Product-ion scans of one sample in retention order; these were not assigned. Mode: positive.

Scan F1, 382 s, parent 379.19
|mass/charge|norm. int.|
|---:|---:|
|241.0976|41.2|
|255.1131|75.1|
|255.1370|5.5|
|269.1524|4.6|
|273.1488|4.0|
|283.1074|100.0|
|283.1306|4.6|
|297.1480|4.5|
|301.1428|6.3|
|315.1323|53.6|
|333.1691|4.8|
|343.1535|5.4|
|347.1559|5.9|
|361.1636|9.1|

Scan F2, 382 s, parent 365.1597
|mass/charge|norm. int.|
|---:|---:|
|199.1118|32.7|
|203.1069|27.1|
|241.1220|29.8|
|273.1486|28.0|
|283.1694|29.9|
|287.1278|38.0|
|301.1437|44.2|
|301.1794|28.1|
|319.1543|33.5|
|329.1380|28.1|
|329.1751|32.3|
|347.1490|51.1|
|347.1858|50.5|
|365.1594|100.0|

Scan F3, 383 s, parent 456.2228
|mass/charge|norm. int.|
|---:|---:|
|315.1584|58.3|
|343.1544|70.3|
|347.1493|42.3|
|357.1707|55.3|
|361.1655|58.1|
|371.1491|50.7|
|375.1417|54.7|
|375.1826|62.8|
|385.1621|44.0|
|389.1619|54.6|
|403.1778|71.4|
|407.1772|46.2|
|421.1447|52.2|
|421.1925|100.0|

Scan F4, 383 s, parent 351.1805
|mass/charge|norm. int.|
|---:|---:|
|157.1015|36.3|
|213.1274|41.0|
|217.1219|36.0|
|245.1169|37.0|
|273.1128|36.6|
|273.1485|42.7|
|287.1642|61.4|
|291.1230|35.5|
|305.1383|41.9|
|305.1749|36.9|
|315.1588|45.1|
|333.1330|41.8|
|333.1699|64.6|
|351.1816|100.0|

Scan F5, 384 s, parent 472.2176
|mass/charge|norm. int.|
|---:|---:|
|299.1272|49.8|
|317.1384|47.2|
|327.1226|45.5|
|331.1547|45.8|
|345.1336|50.1|
|359.1492|86.4|
|363.1432|52.1|
|373.1659|64.6|
|377.1597|93.8|
|391.1755|72.5|
|405.1522|76.0|
|419.1650|88.8|
|423.1658|61.0|
|437.1823|100.0|

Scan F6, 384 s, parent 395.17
|mass/charge|norm. int.|
|---:|---:|
|187.1116|34.7|
|211.1118|34.6|
|215.1069|35.0|
|229.1223|39.6|
|243.1379|45.8|
|257.1175|36.5|
|271.1330|51.6|
|285.1485|44.3|
|299.1286|36.5|
|317.1385|46.5|
|331.1586|38.9|
|359.1486|47.1|
|377.1570|67.2|
|395.1685|100.0|

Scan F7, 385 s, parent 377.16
|mass/charge|norm. int.|
|---:|---:|
|225.1273|23.3|
|253.1230|18.2|
|267.1382|18.8|
|271.1335|21.6|
|285.1486|30.9|
|299.1276|23.3|
|313.1431|28.9|
|313.1801|17.1|
|317.1391|19.2|
|331.1544|51.4|
|341.1382|16.9|
|359.1490|41.9|
|359.1867|24.2|
|377.1588|100.0|

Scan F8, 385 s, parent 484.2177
|mass/charge|norm. int.|
|---:|---:|
|343.1538|44.2|
|357.1710|40.1|
|371.1493|51.2|
|385.1631|45.6|
|389.1583|59.9|
|403.1751|74.4|
|407.1685|41.7|
|417.1509|58.0|
|431.1579|60.3|
|431.2101|43.3|
|435.1609|59.5|
|449.1781|100.0|
|467.1909|56.3|
|484.2113|55.4|

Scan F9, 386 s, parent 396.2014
|mass/charge|norm. int.|
|---:|---:|
|255.1383|19.8|
|269.1536|20.8|
|287.1276|19.4|
|297.1480|26.1|
|301.1429|26.8|
|315.1589|40.1|
|319.1540|24.4|
|329.1386|18.6|
|333.1694|42.1|
|343.1539|37.1|
|347.1498|22.5|
|361.1648|100.0|
|379.1366|18.2|
|379.1750|67.0|

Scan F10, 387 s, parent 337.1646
|mass/charge|norm. int.|
|---:|---:|
|145.1013|32.3|
|157.1014|33.2|
|171.1168|40.2|
|199.1121|35.6|
|213.1275|35.9|
|217.1225|39.4|
|231.1381|35.0|
|245.1531|38.1|
|259.1331|46.4|
|273.1487|56.9|
|291.1589|45.2|
|301.1430|43.3|
|319.1541|87.5|
|337.1652|100.0|

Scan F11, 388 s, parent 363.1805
|mass/charge|norm. int.|
|---:|---:|
|157.1012|26.4|
|171.1167|26.5|
|183.1168|24.7|
|243.1382|23.5|
|257.1539|26.3|
|271.1680|23.7|
|285.1489|28.4|
|299.1642|40.4|
|303.1597|23.6|
|317.1754|32.3|
|327.1592|38.1|
|345.1328|38.0|
|345.1704|60.3|
|363.1808|100.0|

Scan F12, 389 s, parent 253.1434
|mass/charge|norm. int.|
|---:|---:|
|81.0700|28.4|
|109.1012|100.0|
|113.0232|28.4|
|119.0856|24.4|
|127.1118|50.2|
|133.1012|24.2|
|147.1167|24.2|
|149.0961|31.3|
|175.1117|32.3|
|193.0862|28.3|
|207.1378|26.8|
|217.1221|25.5|
|235.1325|33.0|
|253.1422|89.5|

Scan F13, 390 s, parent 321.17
|mass/charge|norm. int.|
|---:|---:|
|159.1168|26.5|
|173.0960|27.9|
|187.1116|25.2|
|201.1274|25.5|
|215.1073|28.9|
|215.1429|27.9|
|229.1222|26.7|
|243.1378|31.2|
|257.1536|40.5|
|261.1475|25.8|
|275.1641|52.4|
|285.1483|34.0|
|303.1587|59.7|
|321.1696|100.0|

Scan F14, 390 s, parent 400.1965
|mass/charge|norm. int.|
|---:|---:|
|245.1170|24.9|
|259.1322|27.4|
|287.1277|42.0|
|301.1425|29.3|
|305.1377|54.6|
|319.1535|53.2|
|323.1482|28.2|
|333.1331|41.0|
|337.1641|44.4|
|347.1486|46.9|
|351.1435|49.0|
|365.1589|100.0|
|365.1974|23.7|
|383.1711|44.3|

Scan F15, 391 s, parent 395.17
|mass/charge|norm. int.|
|---:|---:|
|173.0959|36.6|
|229.1225|41.0|
|243.1378|35.3|
|257.1172|37.1|
|271.1331|45.7|
|285.1488|37.9|
|299.1272|44.0|
|299.1642|34.1|
|317.1383|50.4|
|331.1534|50.1|
|349.1650|36.2|
|359.1485|48.8|
|377.1566|61.4|
|395.1656|100.0|

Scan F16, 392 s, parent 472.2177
|mass/charge|norm. int.|
|---:|---:|
|299.1273|65.4|
|313.1436|46.7|
|317.1384|56.5|
|331.1541|52.0|
|359.1476|65.2|
|377.1611|70.1|
|387.1367|46.1|
|391.1754|77.0|
|405.1509|89.7|
|409.1922|45.2|
|419.1650|81.4|
|423.1626|51.3|
|437.1786|100.0|
|447.3459|61.4|

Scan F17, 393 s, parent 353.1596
|mass/charge|norm. int.|
|---:|---:|
|145.1011|47.9|
|159.1171|49.3|
|161.0960|47.6|
|173.0961|51.7|
|187.1116|57.1|
|201.1277|48.3|
|215.1068|60.2|
|229.1226|70.7|
|275.1277|58.7|
|289.1432|68.0|
|307.1539|51.5|
|335.1486|73.0|
|335.1855|70.6|
|353.1567|100.0|

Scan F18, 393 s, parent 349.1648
|mass/charge|norm. int.|
|---:|---:|
|157.1012|24.3|
|197.1327|21.6|
|211.1125|22.1|
|229.1225|23.0|
|243.1377|26.7|
|257.1540|26.1|
|271.1330|28.9|
|285.1488|46.6|
|289.1437|25.5|
|303.1591|41.7|
|313.1431|27.8|
|331.1542|58.2|
|331.1909|27.4|
|349.1640|100.0|

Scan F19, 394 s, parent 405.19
|mass/charge|norm. int.|
|---:|---:|
|121.0647|17.1|
|145.1013|17.7|
|157.1013|17.8|
|211.1127|17.5|
|281.1533|23.4|
|309.1483|19.9|
|323.1640|17.9|
|327.1595|23.1|
|341.1755|28.7|
|359.1861|21.0|
|369.1696|23.6|
|387.1339|19.3|
|387.1829|33.3|
|405.1911|100.0|

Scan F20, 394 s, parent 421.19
|mass/charge|norm. int.|
|---:|---:|
|159.1169|11.2|
|173.0958|15.1|
|209.1328|12.3|
|215.1085|11.8|
|237.1287|11.9|
|269.1531|11.5|
|297.1482|14.4|
|343.1539|13.0|
|357.1703|19.3|
|375.1828|11.6|
|385.1615|14.6|
|389.1622|12.3|
|403.1721|20.6|
|421.1837|100.0|

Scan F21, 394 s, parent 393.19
|mass/charge|norm. int.|
|---:|---:|
|107.0853|29.4|
|173.0961|28.0|
|227.1071|30.0|
|241.1218|31.1|
|269.1176|28.5|
|269.1528|33.7|
|297.1479|33.3|
|315.1588|35.8|
|329.1748|43.4|
|347.1860|30.5|
|357.1701|33.7|
|375.1355|30.9|
|375.1832|52.3|
|393.1909|100.0|

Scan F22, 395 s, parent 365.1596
|mass/charge|norm. int.|
|---:|---:|
|157.1011|26.7|
|199.1117|25.6|
|213.1273|27.7|
|241.1217|29.3|
|245.1169|25.8|
|255.1373|26.0|
|287.1277|31.0|
|301.1433|35.9|
|301.1795|31.0|
|319.1537|31.7|
|329.1748|27.7|
|347.1487|43.4|
|347.1859|35.1|
|365.1582|100.0|

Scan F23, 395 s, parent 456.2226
|mass/charge|norm. int.|
|---:|---:|
|255.1391|44.0|
|301.1435|44.6|
|315.1588|50.4|
|329.1384|48.1|
|343.1543|64.3|
|361.1652|66.2|
|371.1494|46.0|
|375.1831|67.8|
|389.1617|65.8|
|403.1728|79.8|
|407.1761|58.1|
|421.1447|45.7|
|421.1903|100.0|
|439.2061|52.5|

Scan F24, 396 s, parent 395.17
|mass/charge|norm. int.|
|---:|---:|
|157.1016|36.5|
|173.0963|34.1|
|187.1117|34.2|
|229.1222|36.5|
|243.1378|37.0|
|271.1332|40.6|
|285.1486|37.0|
|299.1275|41.7|
|317.1388|48.3|
|331.1541|47.9|
|359.1473|39.2|
|377.1573|44.2|
|377.2025|34.6|
|395.1673|100.0|

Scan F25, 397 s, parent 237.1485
|mass/charge|norm. int.|
|---:|---:|
|99.0440|3.4|
|109.0648|4.1|
|121.0648|4.3|
|131.0856|4.0|
|135.0804|5.0|
|137.0596|4.6|
|139.0752|3.4|
|159.1169|23.4|
|163.0754|7.6|
|177.0908|3.4|
|177.1269|6.5|
|181.0859|13.6|
|219.1379|8.5|
|237.1485|100.0|

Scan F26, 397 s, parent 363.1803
|mass/charge|norm. int.|
|---:|---:|
|81.0701|25.4|
|145.1012|27.6|
|199.1120|26.2|
|211.1123|25.2|
|229.1222|27.9|
|257.1536|28.6|
|285.1483|31.4|
|299.1640|52.2|
|303.1593|24.7|
|317.1751|36.2|
|327.1590|37.0|
|345.1328|30.3|
|345.1703|60.2|
|363.1805|100.0|

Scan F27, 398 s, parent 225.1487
|mass/charge|norm. int.|
|---:|---:|
|95.0856|7.4|
|105.0700|7.9|
|107.0855|8.2|
|119.0855|9.1|
|121.1012|100.0|
|123.0804|8.5|
|137.0962|7.4|
|149.0962|10.9|
|161.1326|14.3|
|165.0910|13.6|
|179.1431|9.0|
|193.0857|9.1|
|207.1381|40.0|
|225.1476|24.0|

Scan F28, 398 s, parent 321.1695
|mass/charge|norm. int.|
|---:|---:|
|133.1013|20.2|
|143.0855|26.7|
|145.1013|23.1|
|161.0962|43.2|
|171.1165|23.2|
|173.0965|22.7|
|215.1068|20.1|
|229.1222|20.3|
|243.1378|27.0|
|257.1537|39.0|
|275.1641|33.5|
|285.1485|24.2|
|303.1591|45.8|
|321.1695|100.0|

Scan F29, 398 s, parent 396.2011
|mass/charge|norm. int.|
|---:|---:|
|171.1167|20.4|
|255.1385|24.7|
|269.1540|20.0|
|283.1324|25.8|
|297.1480|20.4|
|301.1432|36.2|
|315.1587|55.9|
|319.1537|20.8|
|329.1384|23.9|
|333.1694|46.8|
|343.1537|43.7|
|347.1491|59.3|
|361.1648|100.0|
|379.1761|99.9|

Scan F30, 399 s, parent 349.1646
|mass/charge|norm. int.|
|---:|---:|
|119.0855|25.6|
|197.1325|22.8|
|225.1267|25.8|
|229.1223|31.3|
|243.1378|33.0|
|257.1535|27.2|
|271.1328|27.5|
|285.1487|34.4|
|289.1440|22.9|
|303.1589|36.0|
|313.1431|25.7|
|331.1537|56.8|
|331.1909|35.9|
|349.1638|100.0|

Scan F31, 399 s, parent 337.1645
|mass/charge|norm. int.|
|---:|---:|
|157.1012|33.1|
|171.1171|29.5|
|199.1117|32.0|
|213.1274|34.2|
|217.1225|35.6|
|231.1380|34.5|
|241.1225|31.6|
|245.1536|30.7|
|259.1328|41.6|
|273.1486|48.0|
|291.1588|44.9|
|301.1430|30.6|
|319.1539|73.6|
|337.1638|100.0|

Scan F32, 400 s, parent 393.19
|mass/charge|norm. int.|
|---:|---:|
|109.0648|33.3|
|159.1172|31.2|
|171.1169|31.2|
|173.0957|30.9|
|269.1178|30.7|
|269.1530|39.0|
|297.1479|45.6|
|315.1589|43.7|
|329.1385|30.9|
|329.1750|48.3|
|357.1695|46.3|
|375.1351|38.3|
|375.1834|75.0|
|393.1907|100.0|

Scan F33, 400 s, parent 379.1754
|mass/charge|norm. int.|
|---:|---:|
|157.1012|25.7|
|199.1116|24.5|
|227.1069|22.7|
|241.1228|26.4|
|255.1380|32.4|
|259.1325|22.9|
|273.1484|31.4|
|283.1327|25.5|
|301.1436|32.9|
|315.1589|37.4|
|333.1700|30.0|
|343.1544|23.6|
|361.1653|49.1|
|379.1748|100.0|

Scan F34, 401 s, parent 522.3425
|mass/charge|norm. int.|
|---:|---:|
|81.0700|6.2|
|93.0699|8.7|
|95.0856|4.0|
|109.0647|6.9|
|110.0965|47.1|
|119.0861|6.0|
|121.1013|3.9|
|135.0808|7.4|
|189.0916|6.0|
|448.3440|9.8|
|473.1815|8.3|
|486.3225|12.7|
|504.3324|45.2|
|522.3439|100.0|

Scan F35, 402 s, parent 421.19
|mass/charge|norm. int.|
|---:|---:|
|119.0857|15.6|
|159.0807|15.6|
|173.0961|16.4|
|255.1380|16.2|
|269.1530|17.4|
|283.1328|16.8|
|297.1481|19.4|
|311.1642|16.1|
|315.1581|18.9|
|325.1431|17.1|
|357.1707|25.2|
|385.1613|18.7|
|403.1727|32.2|
|421.1841|100.0|

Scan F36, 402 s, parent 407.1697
|mass/charge|norm. int.|
|---:|---:|
|107.0854|57.5|
|109.0648|62.0|
|147.0802|59.0|
|183.1171|59.0|
|253.1233|61.2|
|271.1330|71.4|
|285.1487|68.0|
|313.1437|75.6|
|327.1587|59.0|
|331.1547|74.1|
|345.1698|73.3|
|373.1635|77.1|
|377.1607|62.1|
|391.1750|100.0|

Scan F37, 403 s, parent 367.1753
|mass/charge|norm. int.|
|---:|---:|
|109.0649|53.6|
|159.1171|53.3|
|161.0962|53.1|
|187.1118|58.9|
|229.1229|59.8|
|243.1377|66.8|
|271.1330|67.4|
|289.1432|60.1|
|303.1593|58.7|
|321.1700|57.8|
|331.1538|62.8|
|332.1565|51.9|
|349.1648|77.7|
|367.1746|100.0|

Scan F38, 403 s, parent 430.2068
|mass/charge|norm. int.|
|---:|---:|
|257.1169|42.9|
|275.1279|44.6|
|303.1219|53.3|
|317.1380|59.0|
|321.1326|43.2|
|331.1534|50.9|
|335.1481|71.2|
|349.1640|57.1|
|363.1434|85.2|
|367.1759|55.3|
|377.1563|70.9|
|381.1538|84.4|
|395.1693|100.0|
|413.1835|41.0|

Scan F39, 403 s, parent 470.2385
|mass/charge|norm. int.|
|---:|---:|
|329.1387|49.9|
|357.1722|65.0|
|375.1419|59.5|
|385.1656|60.1|
|389.1547|60.8|
|389.2021|60.3|
|403.1290|51.5|
|403.1820|55.6|
|417.1948|80.5|
|421.1957|53.2|
|435.1507|91.0|
|435.2027|100.0|
|447.3455|51.8|
|453.1635|57.4|

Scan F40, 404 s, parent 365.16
|mass/charge|norm. int.|
|---:|---:|
|145.1010|34.2|
|217.1223|31.5|
|227.1073|34.8|
|241.1222|38.1|
|259.1330|32.5|
|273.1484|32.3|
|287.1279|35.4|
|301.1437|34.3|
|301.1796|31.1|
|319.1541|32.3|
|329.1748|40.6|
|347.1489|55.8|
|347.1861|55.5|
|365.1580|100.0|

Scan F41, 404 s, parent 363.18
|mass/charge|norm. int.|
|---:|---:|
|157.1012|26.0|
|171.1172|21.0|
|211.1120|20.9|
|243.1381|22.2|
|257.1530|29.2|
|271.1692|26.8|
|285.1485|42.5|
|299.1638|40.1|
|303.1592|31.1|
|317.1383|21.6|
|317.1753|34.9|
|327.1590|34.0|
|345.1703|72.6|
|363.1803|100.0|

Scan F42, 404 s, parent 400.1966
|mass/charge|norm. int.|
|---:|---:|
|245.1175|33.3|
|259.1328|37.1|
|287.1277|49.0|
|305.1382|57.3|
|319.1539|56.2|
|333.1329|55.6|
|333.1699|32.3|
|337.1645|56.5|
|347.1485|49.8|
|347.1859|32.0|
|351.1437|74.1|
|365.1591|100.0|
|365.1974|34.8|
|383.1697|62.6|

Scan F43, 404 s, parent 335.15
|mass/charge|norm. int.|
|---:|---:|
|157.1014|25.6|
|171.1169|23.3|
|187.1119|23.0|
|215.1068|23.8|
|229.1226|29.9|
|243.1376|28.8|
|257.1164|22.8|
|271.1332|24.3|
|271.1693|26.9|
|289.1434|27.8|
|299.1640|25.5|
|317.1379|38.0|
|317.1748|43.9|
|335.1476|100.0|

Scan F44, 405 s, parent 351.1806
|mass/charge|norm. int.|
|---:|---:|
|119.0855|57.0|
|157.1012|56.7|
|185.0961|51.9|
|203.1066|53.5|
|213.1274|47.8|
|245.1539|47.6|
|259.1330|49.0|
|273.1483|52.4|
|287.1640|69.7|
|305.1749|50.4|
|315.1583|67.2|
|333.1692|100.0|
|333.2061|52.3|
|351.1799|99.3|

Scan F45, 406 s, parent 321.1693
|mass/charge|norm. int.|
|---:|---:|
|145.1013|24.0|
|159.1169|25.3|
|171.1167|22.1|
|173.0961|22.0|
|173.1326|21.3|
|187.1119|27.5|
|215.1434|21.4|
|229.1224|23.2|
|243.1377|27.3|
|257.1534|36.1|
|275.1640|32.9|
|285.1487|28.8|
|303.1592|50.8|
|321.1696|100.0|

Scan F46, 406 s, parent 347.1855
|mass/charge|norm. int.|
|---:|---:|
|199.1118|29.7|
|201.1277|35.6|
|229.1222|37.0|
|241.1217|31.1|
|255.1382|28.8|
|269.1537|41.0|
|283.1692|50.5|
|287.1643|33.0|
|301.1429|28.6|
|301.1795|34.3|
|311.1641|46.8|
|329.1386|30.1|
|329.1749|81.8|
|347.1857|100.0|

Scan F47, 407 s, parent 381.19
|mass/charge|norm. int.|
|---:|---:|
|157.1013|80.5|
|159.1169|67.6|
|187.1118|65.4|
|215.1069|63.6|
|229.1223|66.4|
|243.1381|82.2|
|257.1527|66.4|
|285.1483|79.6|
|303.1223|89.5|
|303.1588|66.7|
|317.1758|67.1|
|345.1696|74.2|
|363.1813|83.9|
|381.1909|100.0|

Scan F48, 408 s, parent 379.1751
|mass/charge|norm. int.|
|---:|---:|
|187.1116|30.4|
|213.1279|28.9|
|241.1219|37.8|
|255.1370|35.4|
|269.1527|31.8|
|273.1485|29.6|
|283.1334|29.0|
|301.1430|43.4|
|315.1589|46.0|
|319.1536|28.9|
|333.1690|35.5|
|343.1536|39.6|
|361.1645|57.8|
|379.1741|100.0|

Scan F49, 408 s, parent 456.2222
|mass/charge|norm. int.|
|---:|---:|
|301.1427|40.6|
|343.1540|53.6|
|357.1692|53.5|
|361.1649|61.9|
|371.1490|41.6|
|375.1804|77.6|
|379.1763|41.8|
|389.1597|70.4|
|393.1970|42.9|
|403.1729|90.3|
|407.1747|63.7|
|421.1894|100.0|
|439.2001|49.8|
|447.3496|38.0|

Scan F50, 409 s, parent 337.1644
|mass/charge|norm. int.|
|---:|---:|
|171.1169|40.3|
|199.1122|44.6|
|213.1277|37.0|
|217.1224|49.5|
|231.1377|43.4|
|245.1170|35.3|
|245.1531|40.0|
|259.1330|56.0|
|263.1280|35.1|
|273.1485|63.6|
|291.1589|45.6|
|301.1429|45.5|
|319.1539|74.9|
|337.1643|100.0|

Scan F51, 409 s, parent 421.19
|mass/charge|norm. int.|
|---:|---:|
|105.0700|17.1|
|109.0651|18.0|
|119.0856|20.5|
|133.1011|16.9|
|171.1170|14.3|
|173.0963|14.8|
|269.1528|16.5|
|297.1501|14.6|
|311.1652|17.6|
|325.1451|19.6|
|357.1690|17.6|
|371.1456|14.8|
|403.1700|25.8|
|421.1866|100.0|

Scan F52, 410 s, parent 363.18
|mass/charge|norm. int.|
|---:|---:|
|145.1011|21.6|
|157.1013|23.8|
|159.0807|20.2|
|171.1167|22.0|
|197.1324|20.9|
|257.1534|24.1|
|271.1691|22.5|
|285.1485|26.2|
|299.1638|39.9|
|303.1595|20.7|
|317.1745|27.4|
|327.1590|34.8|
|345.1699|57.1|
|363.1804|100.0|

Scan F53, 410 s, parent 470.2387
|mass/charge|norm. int.|
|---:|---:|
|339.1597|57.9|
|357.1703|54.3|
|371.1902|65.7|
|375.1389|73.8|
|375.1851|73.6|
|385.1655|53.8|
|389.1558|65.9|
|389.2036|53.1|
|399.1813|57.3|
|403.1810|89.2|
|417.1927|100.0|
|421.1466|56.4|
|435.1497|64.1|
|435.2122|96.1|

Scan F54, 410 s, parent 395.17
|mass/charge|norm. int.|
|---:|---:|
|107.0855|76.6|
|119.0855|84.5|
|135.0804|77.1|
|171.1169|80.7|
|173.0956|78.1|
|215.1075|78.0|
|257.1170|84.9|
|257.1523|78.0|
|271.1335|79.5|
|299.1641|84.8|
|317.1384|98.0|
|359.1506|80.2|
|359.1864|81.2|
|377.1559|100.0|

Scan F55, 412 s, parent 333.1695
|mass/charge|norm. int.|
|---:|---:|
|157.1014|29.1|
|171.1168|22.6|
|213.1275|22.6|
|227.1071|19.5|
|241.1224|21.1|
|255.1383|25.9|
|259.1328|23.5|
|269.1537|29.2|
|287.1640|30.5|
|297.1483|20.4|
|301.1167|23.6|
|315.1591|53.7|
|315.1957|19.5|
|333.1695|100.0|

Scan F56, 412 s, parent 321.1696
|mass/charge|norm. int.|
|---:|---:|
|123.0805|64.7|
|133.1013|22.3|
|137.0961|48.1|
|161.0963|23.2|
|173.1325|27.9|
|201.1275|39.6|
|215.1432|25.8|
|243.1379|45.3|
|257.1538|34.1|
|261.1485|39.8|
|275.1641|23.6|
|285.1484|56.9|
|303.1590|78.7|
|321.1697|100.0|

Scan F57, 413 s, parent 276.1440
|mass/charge|norm. int.|
|---:|---:|
|87.0441|25.1|
|155.0703|100.0|
|173.0809|19.9|
|191.0915|3.0|
|241.1068|9.6|
|259.1174|46.7|
|276.1435|12.4|

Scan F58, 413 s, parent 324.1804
|mass/charge|norm. int.|
|---:|---:|
|109.1013|8.8|
|121.1012|18.8|
|147.0803|4.4|
|151.0392|7.2|
|215.1432|7.0|
|217.1587|5.5|
|243.1380|9.7|
|261.1483|80.5|
|289.1437|11.4|
|289.1792|4.8|
|292.1554|5.2|
|307.1536|100.0|
|307.1878|6.1|
|324.1829|13.7|

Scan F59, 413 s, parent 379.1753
|mass/charge|norm. int.|
|---:|---:|
|187.1119|22.0|
|199.1118|23.7|
|241.1227|25.5|
|255.1376|26.8|
|269.1537|22.3|
|273.1486|26.9|
|283.1332|29.0|
|301.1434|36.2|
|315.1591|36.1|
|333.1693|33.2|
|343.1537|24.7|
|347.1502|22.2|
|361.1644|55.5|
|379.1730|100.0|

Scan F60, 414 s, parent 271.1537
|mass/charge|norm. int.|
|---:|---:|
|83.0494|15.8|
|111.0805|44.3|
|133.1010|14.0|
|137.0598|12.4|
|151.1116|13.3|
|165.1275|21.5|
|169.0861|100.0|
|175.1114|16.3|
|179.1069|19.5|
|193.1223|39.2|
|211.1329|20.4|
|221.1173|33.0|
|225.1490|12.0|
|253.1430|32.6|

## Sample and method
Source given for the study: environmental samples
Mass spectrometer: Q Exactive
Study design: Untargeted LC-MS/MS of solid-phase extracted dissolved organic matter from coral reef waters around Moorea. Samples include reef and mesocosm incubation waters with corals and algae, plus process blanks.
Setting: coral reef, Moorea
Extract: solid-phase extraction (PPL)
Material: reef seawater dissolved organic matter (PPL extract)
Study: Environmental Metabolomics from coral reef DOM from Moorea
